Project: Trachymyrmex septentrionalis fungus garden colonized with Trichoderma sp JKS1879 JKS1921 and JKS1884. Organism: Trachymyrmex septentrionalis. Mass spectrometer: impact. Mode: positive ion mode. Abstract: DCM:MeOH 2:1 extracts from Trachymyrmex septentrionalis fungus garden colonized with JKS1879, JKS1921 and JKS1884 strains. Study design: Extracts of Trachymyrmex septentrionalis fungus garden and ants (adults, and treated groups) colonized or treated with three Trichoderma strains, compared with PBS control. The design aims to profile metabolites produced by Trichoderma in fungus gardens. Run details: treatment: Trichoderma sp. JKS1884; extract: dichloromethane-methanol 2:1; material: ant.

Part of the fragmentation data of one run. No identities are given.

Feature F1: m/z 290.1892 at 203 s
99.0492  451
102.0960  1927
103.0993  781
123.1201  4399
138.0976  1282
145.0525  4004
146.0467  415
162.0775  1110
176.1206  509
180.9841  415
184.1362  473
195.1384  466
202.1093  10000
203.1131  2250
215.1020  401
227.0593  473
227.1340  544
237.0610  466
238.0675  602
245.1529  953
257.1809  509
284.1878  587

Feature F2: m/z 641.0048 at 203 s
166.1650  598
205.0939  542
234.0780  518
260.1450  454
411.1208  446
445.4409  558
460.9701  446
472.8145  446
519.9893  438
538.0078  622
540.0014  510
540.0501  422
541.0095  470
556.3081  462
562.0056  789
567.1542  590
582.0173  869
602.0270  10000
602.4352  478
603.0224  940
640.9960  1729

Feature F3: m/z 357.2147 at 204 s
99.0480  1040
100.0505  372
102.0965  518
115.0449  696
123.1204  1658
140.1485  378
143.0977  546
145.0521  1000
159.0680  2310
160.0748  449
176.0947  587
202.1091  5894
203.1147  617
216.1245  10000
217.1287  925
227.1431  518
228.1236  502
233.0703  574
242.1368  459
245.1579  329
324.2205  739
325.2139  385

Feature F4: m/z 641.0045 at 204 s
138.9889  559
171.1026  577
216.1187  745
216.9190  533
217.0844  665
243.9690  523
338.9984  541
378.1258  586
455.9847  630
458.9609  541
472.7062  594
490.8705  497
518.0006  896
538.0234  479
539.9666  683
540.0017  1021
582.0023  1189
602.0208  10000
603.0228  2130
641.0095  1597

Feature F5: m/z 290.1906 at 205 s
95.0946  303
102.0985  2170
110.1041  318
123.1204  705
144.0669  382
145.0526  2671
155.0360  357
156.1051  795
181.0241  303
184.1106  323
193.1416  348
202.1099  10000
203.1202  725
204.0303  372
227.1443  367
228.1272  770
243.1632  427
245.1448  511
277.0620  318
284.1851  656
285.1614  576

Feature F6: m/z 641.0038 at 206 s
159.0664  535
257.0396  742
274.8980  507
278.9243  535
374.9186  601
393.9739  545
455.9817  1005
457.9924  554
477.9379  573
562.0103  1118
582.0300  817
602.0226  10000
603.0240  3708
637.9244  516
641.0063  2864

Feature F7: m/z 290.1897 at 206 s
95.0897  818
99.0481  1050
102.0974  1259
103.0938  519
123.1191  671
124.1237  395
145.0528  1530
175.1128  361
184.1105  327
202.1084  10000
203.1157  1168
210.1094  395
216.0612  412
216.1288  666
223.0315  463
227.1440  536
228.1340  468
237.0804  406
240.1549  384
243.9627  344
248.1125  412
271.0887  344

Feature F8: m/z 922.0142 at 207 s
193.0591  781
194.1142  439
253.0881  496
404.8823  431
492.2122  553
505.0034  464
509.9673  456
542.8883  456
561.0809  553
584.7827  610
610.1848  496
786.2438  569
922.0242  10000

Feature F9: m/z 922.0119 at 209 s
175.0386  322
282.8033  322
572.2540  352
622.0328  512
623.0200  322
678.0013  358
694.7474  405
703.2324  411
789.9789  572
922.0107  10000

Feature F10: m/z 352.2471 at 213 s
100.1180  2102
114.1324  10000
115.1330  1354
120.0836  1639
156.1101  463
157.1105  497
158.0805  497
158.9871  463
175.1183  1748
219.0840  449
223.1814  456
224.1725  517
227.1376  681
233.0831  456
233.1703  1700
251.0777  510
261.1575  1285
285.1980  633
302.2212  660
309.0383  510
331.2081  537
350.0371  681

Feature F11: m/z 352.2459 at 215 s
100.1169  1108
114.1319  10000
120.0837  1957
122.0857  493
128.1402  493
149.9760  554
167.0684  554
175.1241  2260
202.1070  909
205.1883  598
207.0495  519
209.0869  1030
215.1268  502
227.1865  623
233.0586  606
233.1688  1013
261.1776  571
286.1770  580
296.9831  875
299.1056  571
302.2145  1221
311.9431  519

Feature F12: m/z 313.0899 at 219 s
99.0510  8672
102.0954  10000
111.0492  7700
116.1112  7788
150.0480  5576
152.0296  5840
159.0038  4778
159.0699  9028
177.0917  6372
187.1156  5044
202.0892  5840
202.9484  6016
222.9316  5664
242.1748  8496
258.1757  6548
271.1065  6724
287.1247  6816
313.0853  5044

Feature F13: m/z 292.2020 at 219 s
99.0501  744
100.0466  460
102.0964  2869
123.1212  1558
124.0932  448
125.0755  2869
127.0626  700
145.0528  3008
150.0575  441
159.0665  624
191.1200  668
202.1071  7534
203.1121  750
208.1476  4597
209.1309  6948
210.1328  612
216.1188  511
218.1282  4988
219.1309  454
227.1366  435
228.1278  612
292.2005  10000

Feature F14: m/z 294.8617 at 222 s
95.0923  1267
102.0975  3306
123.1204  3833
124.1222  649
126.0557  714
145.0530  1287
146.0590  1562
159.0692  978
162.0788  572
181.0928  727
184.0945  643
193.1501  746
202.1096  10000
203.1119  1183
216.1241  5640
217.1267  1639
227.1379  585
245.1554  2617
246.1630  771
247.0126  559
255.1243  553
293.2058  1788

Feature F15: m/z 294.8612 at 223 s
99.0500  745
102.0985  2296
115.0423  1288
123.1059  632
123.1207  2671
124.1228  894
128.1092  1187
143.0996  853
145.0511  2947
159.0663  2903
162.0793  1091
184.1329  704
202.1079  10000
203.1128  1300
216.1250  4753
217.1290  739
227.1441  912
228.1190  936
228.1411  919
245.1493  2856
284.1840  662
293.1389  841

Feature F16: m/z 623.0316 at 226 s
125.9954  471
287.9467  508
289.9440  588
290.9275  426
331.9536  1295
333.9491  484
351.9588  1058
353.9567  559
373.9655  409
393.9691  2458
395.9661  404
413.9768  1688
415.9713  1536
455.9865  2023
457.9811  640
475.9928  2398
477.9882  4131
540.0054  10000
541.0089  1178
558.0151  3865
559.0187  405
623.0320  9567

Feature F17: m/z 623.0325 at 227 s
289.9421  552
290.9262  398
291.9377  396
331.9552  1001
351.9597  883
353.9532  502
393.9692  1856
413.9779  1553
415.9717  1347
455.9876  1667
457.9836  613
475.9937  2352
477.9886  4012
478.9873  506
540.0063  9956
541.0076  1170
558.0155  3118
559.0197  389
623.0316  10000

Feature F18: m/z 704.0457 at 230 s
203.0827  644
221.0444  623
242.1755  800
272.0267  810
461.1459  550
469.9034  903
489.2019  550
501.0388  758
536.0012  654
562.3823  561
602.0244  1735
622.0399  727
644.0122  10000
644.3317  644
645.0217  1422
645.9953  820
677.9934  945
685.9614  976

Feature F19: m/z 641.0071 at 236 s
134.9979  530
184.9014  559
208.9633  549
336.9604  549
392.8309  530
393.9674  1042
448.0760  511
455.9755  1411
456.0163  587
477.9807  692
518.0063  549
519.0037  587
540.0011  568
562.0095  682
563.0003  663
582.0294  994
602.0211  10000
603.0296  1136
604.0368  511
611.3985  549
641.0081  1136

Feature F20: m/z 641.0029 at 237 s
125.9948  505
132.9896  497
142.9492  736
151.0366  576
158.9090  576
184.0865  656
299.0934  718
351.9515  603
382.9114  594
384.1861  514
476.0944  576
519.9869  612
522.0092  656
564.7353  514
582.0099  878
582.0430  754
602.0267  10000
603.0308  1454
604.0198  514
622.0363  851
637.9103  550
641.0063  1729

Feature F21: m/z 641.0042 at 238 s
137.0550  400
184.0802  483
184.1691  437
241.1722  505
265.1245  407
357.0092  475
359.1794  415
383.2432  596
402.1837  490
434.7963  422
485.1482  445
497.1548  513
539.9984  543
572.4998  618
582.0220  475
602.0260  10000
603.0298  1500
604.0394  611
623.2977  407
627.9667  460
641.0094  1003

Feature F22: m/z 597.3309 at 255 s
225.0803  629
243.0902  1420
261.1010  10000
262.1048  1197
279.1104  880
411.2041  4023
412.2083  846
429.2156  1522

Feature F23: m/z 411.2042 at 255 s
189.0789  473
207.0918  1069
219.0906  631
225.0822  603
243.0912  1627
261.1006  10000
262.1059  1218
279.1118  997

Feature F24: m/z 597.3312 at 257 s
225.1013  323
231.0998  879
232.0977  359
243.0894  1268
261.1012  10000
262.1081  933
279.1087  1570
280.1142  359
411.2018  3040
412.2105  721
429.2047  1268
430.2174  547

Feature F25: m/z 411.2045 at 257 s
184.0779  383
189.0819  1069
201.0884  369
203.0687  359
207.0948  1140
209.1167  303
219.0875  1481
223.0946  327
225.0858  998
243.0936  2242
244.2491  378
259.0927  369
261.1010  10000
262.0986  1306
279.1138  1324
280.1156  450
290.1514  327

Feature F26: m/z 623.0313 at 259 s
269.9382  443
287.9469  432
289.9438  719
290.9257  465
291.9373  430
311.9471  393
331.9526  1196
333.9480  470
351.9585  910
353.9542  488
393.9688  2376
413.9761  1424
415.9702  1477
455.9875  1911
457.9817  620
475.9937  2039
477.9889  3774
540.0058  10000
541.0074  1066
558.0168  3389
559.0173  433
623.0323  8802

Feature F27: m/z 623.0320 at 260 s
269.9360  380
287.9453  411
289.9431  690
290.9279  477
329.9568  451
331.9531  1244
333.9493  380
351.9587  887
353.9551  500
393.9703  2161
413.9751  1523
415.9714  1201
455.9866  1934
457.9825  546
475.9926  2076
477.9895  3794
478.9887  475
540.0053  10000
541.0093  1153
558.0152  3272
559.0223  436
623.0315  7861

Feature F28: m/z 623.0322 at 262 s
287.9464  472
289.9417  837
291.9393  449
329.9576  521
331.9518  1231
351.9593  820
353.9553  524
393.9685  2275
413.9744  1452
415.9709  1375
455.9849  2053
457.9814  707
475.9930  2502
477.9877  4011
478.9844  617
540.0042  10000
541.0092  1239
558.0156  3375
559.0192  492
623.0303  9916

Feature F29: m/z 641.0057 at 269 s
170.9505  673
224.0903  558
285.0942  682
307.1556  895
308.1671  469
336.8400  531
363.2480  602
388.2234  656
398.4228  549
425.2069  505
469.1581  469
480.1275  735
517.9957  1328
562.0198  983
579.1296  540
581.7386  469
582.0200  948
601.7802  735
602.0228  10000
603.0197  1098
622.0246  709
630.9969  487

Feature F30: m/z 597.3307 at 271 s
207.0925  327
225.0788  463
231.0910  646
233.1077  349
243.0935  1370
261.1008  10000
262.1001  1417
279.1122  3733
280.1300  313
283.0844  372
284.1151  690
411.2055  2585
412.2100  1115
429.2153  2878
430.2215  513
431.2223  427
